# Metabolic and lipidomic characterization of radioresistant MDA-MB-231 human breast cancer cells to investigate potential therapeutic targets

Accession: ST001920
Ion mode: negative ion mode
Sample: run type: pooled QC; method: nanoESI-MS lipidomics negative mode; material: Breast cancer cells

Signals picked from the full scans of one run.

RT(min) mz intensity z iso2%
1.15 785.4 8.8e3 - -
1.15 562.1 9.6e3 - -
1.15 535.0 1.1e4 - -
1.15 566.1 9.1e3 - -
1.15 539.0 7.4e3 - -
1.16 562.8 1.7e4 - -
1.16 559.0 8.7e3 - -
1.16 535.6 7.8e3 - -
1.16 594.2 1.2e4 - -
1.16 610.0 7.3e3 - -
1.16 562.4 9.3e3 - -
1.16 537.0 1.4e4 - -
1.16 787.1 9.8e3 - -
1.17 584.1 7.8e3 - -
1.17 559.1 8.4e3 - -
1.17 565.8 7.4e3 - -
1.17 537.3 1.3e4 - -
1.17 608.9 8.5e3 - -
1.18 885.6 1.0e4 - -
1.18 566.3 8.9e3 - -
1.18 760.7 7.9e3 - -
1.18 747.6 7.7e3 - -
1.18 760.4 1.0e4 - -
1.18 584.1 1.0e4 - -
1.19 565.1 1.4e4 - -
1.19 788.2 1.1e4 - -
1.19 785.5 9.7e3 - -
1.19 885.6 9.2e3 - -
1.19 561.9 8.3e3 - -
1.20 785.9 1.4e4 - -
1.20 587.1 8.0e3 - -
1.20 887.6 7.3e3 1 -
1.20 789.6 7.3e3 1 -
1.20 535.1 1.2e4 - -
1.21 537.2 1.4e4 - -
1.21 536.0 7.9e3 - -
1.21 788.3 1.3e4 - -
1.21 594.3 1.1e4 - -
1.22 584.6 1.5e4 - -
1.22 785.8 1.4e4 - -
1.22 807.8 7.5e3 - -
1.22 536.8 1.3e4 1 -
1.22 534.9 9.6e3 - -
1.22 564.9 1.2e4 - -
1.23 537.0 1.5e4 - -
1.23 759.4 7.7e3 - -
1.23 587.2 9.2e3 - -
1.23 807.5 8.4e3 - -
1.23 807.5 7.4e3 - -
1.23 760.5 9.5e3 - -
1.23 887.6 7.5e3 - -
1.23 562.6 1.4e4 - -
1.23 586.9 9.7e3 - -
1.23 583.0 7.4e3 - -
1.24 561.0 7.9e3 - -
1.24 759.8 7.8e3 - -
1.24 587.2 7.8e3 - -
1.25 561.9 1.1e4 - -
1.25 788.1 1.1e4 - -
1.25 760.1 9.9e3 - -
1.26 788.6 1.3e4 - -
1.26 786.8 1.1e4 - -
1.26 534.7 7.8e3 - -
1.26 563.2 1.8e4 - -
1.26 586.0 9.1e3 - -
1.26 610.3 7.6e3 - -
1.27 786.0 1.3e4 - -
1.27 587.2 8.3e3 - -
1.27 535.3 8.7e3 - -
1.27 561.4 7.7e3 - -
1.27 785.6 1.2e4 - -
1.28 788.9 1.0e4 - -
1.28 608.4 7.7e3 1 -
1.28 594.1 1.1e4 - -
1.28 885.6 1.0e4 - -
1.28 559.0 7.4e3 - -
1.28 564.6 1.4e4 - -
1.29 566.1 8.4e3 - -
1.29 759.5 8.3e3 - -
1.29 788.5 1.2e4 - -
1.29 536.0 8.6e3 - -
1.30 562.0 9.8e3 - -
1.30 789.3 8.0e3 - -
1.30 885.5 1.1e4 - -
1.31 535.0 1.0e4 - -
1.31 562.3 8.2e3 - -
1.31 747.6 7.6e3 - -
1.31 785.8 1.4e4 - -
1.31 760.1 1.1e4 1 -
1.31 887.6 7.3e3 - -
1.31 564.0 1.4e4 - -
1.32 586.8 1.0e4 1 -
1.32 584.0 9.5e3 - -
1.32 563.0 2.0e4 - -
1.32 585.2 1.3e4 - -
1.32 760.2 9.7e3 - -
1.32 536.1 9.2e3 - -
1.32 565.6 7.9e3 - -
1.33 788.6 1.2e4 - -
1.33 534.4 7.4e3 - -
1.33 586.8 1.0e4 - -
1.33 583.0 7.9e3 - -
1.33 785.3 1.0e4 - -
1.33 610.2 7.9e3 - -
1.34 537.2 1.4e4 - -
1.34 585.2 1.4e4 - -
1.34 807.7 8.1e3 - -
1.34 887.7 7.6e3 1 -
1.34 535.1 1.2e4 - -
1.35 760.6 9.1e3 - -
1.35 608.8 8.3e3 - -
1.35 566.2 8.5e3 - -
1.35 608.6 7.9e3 - -
1.35 587.2 7.8e3 - -
1.36 788.5 1.2e4 - -
1.37 565.1 1.5e4 - -
1.37 785.7 1.3e4 - -
1.37 564.2 1.4e4 - -
1.37 807.8 7.4e3 - -
1.38 562.3 1.4e4 - -
1.38 788.1 1.1e4 - -
1.38 586.6 8.5e3 - -
1.38 787.0 1.1e4 - -
1.38 760.7 9.1e3 - -
1.38 563.2 1.8e4 - -
1.38 565.0 1.6e4 1 -
1.38 786.4 1.4e4 - -
1.38 536.0 8.9e3 - -
1.38 584.4 1.1e4 - -
1.38 563.7 9.7e3 - -
1.39 537.2 1.3e4 - -
1.39 594.3 1.2e4 - -
1.39 786.2 1.4e4 - -
1.40 760.0 8.6e3 - -
1.40 785.3 9.6e3 - -
1.41 584.2 1.2e4 - -
1.41 536.5 8.5e3 - -
1.41 537.2 1.2e4 - -
1.41 885.8 8.6e3 - -
1.41 587.2 7.8e3 - -
1.41 584.8 1.5e4 - -
1.41 586.1 8.6e3 - -
1.41 594.2 1.3e4 - -
1.41 788.4 1.2e4 - -
1.41 535.5 7.8e3 - -
1.42 584.0 9.6e3 - -
1.42 807.9 8.5e3 - -
1.42 747.6 8.3e3 - -
1.42 568.1 7.6e3 - -
1.42 788.4 1.3e4 - -
1.42 887.6 7.3e3 1 -
1.42 760.3 1.0e4 - -
1.43 565.0 1.4e4 - -
1.43 760.4 8.1e3 - -
1.43 585.9 8.6e3 - -
1.43 561.1 9.0e3 - -
1.43 536.2 8.7e3 - -
1.44 566.3 7.7e3 - -
1.44 886.6 8.1e3 - -
1.44 610.5 7.4e3 - -
1.44 585.1 1.5e4 - -
1.45 885.6 1.2e4 - -
1.45 536.0 7.7e3 - -
1.45 534.7 7.5e3 - -
1.45 787.3 9.4e3 - -
1.45 566.1 9.4e3 - -
1.45 807.7 7.7e3 1 -
1.46 563.7 1.2e4 - -
1.46 760.3 9.2e3 - -
1.46 561.2 9.0e3 - -
1.46 885.8 8.2e3 - -
1.46 747.6 7.3e3 - -
1.47 560.9 7.9e3 - -
1.47 586.5 7.6e3 - -
1.47 537.0 1.6e4 - -
1.48 563.0 2.1e4 - -
1.48 885.6 1.1e4 - -
1.48 759.8 8.0e3 - -
1.48 536.5 7.9e3 - -
1.49 610.6 8.1e3 - -
1.49 535.1 1.1e4 - -
1.49 585.0 1.6e4 - -
1.49 537.2 1.4e4 - -
1.49 788.1 1.1e4 - -
1.50 584.6 1.4e4 - -
1.50 559.2 7.9e3 - -
1.50 787.9 9.7e3 - -
1.50 558.9 8.1e3 - -
1.50 759.9 8.7e3 - -
1.51 594.4 9.9e3 - -
1.51 561.7 9.1e3 - -
1.51 585.8 7.8e3 - -
1.51 616.0 7.3e3 - -
1.52 535.9 8.9e3 - -
1.52 563.8 1.0e4 - -
1.52 885.6 1.1e4 - -
1.53 565.2 1.3e4 - -
1.53 760.3 9.7e3 - -
1.53 584.1 8.6e3 - -
1.53 537.0 1.5e4 - -
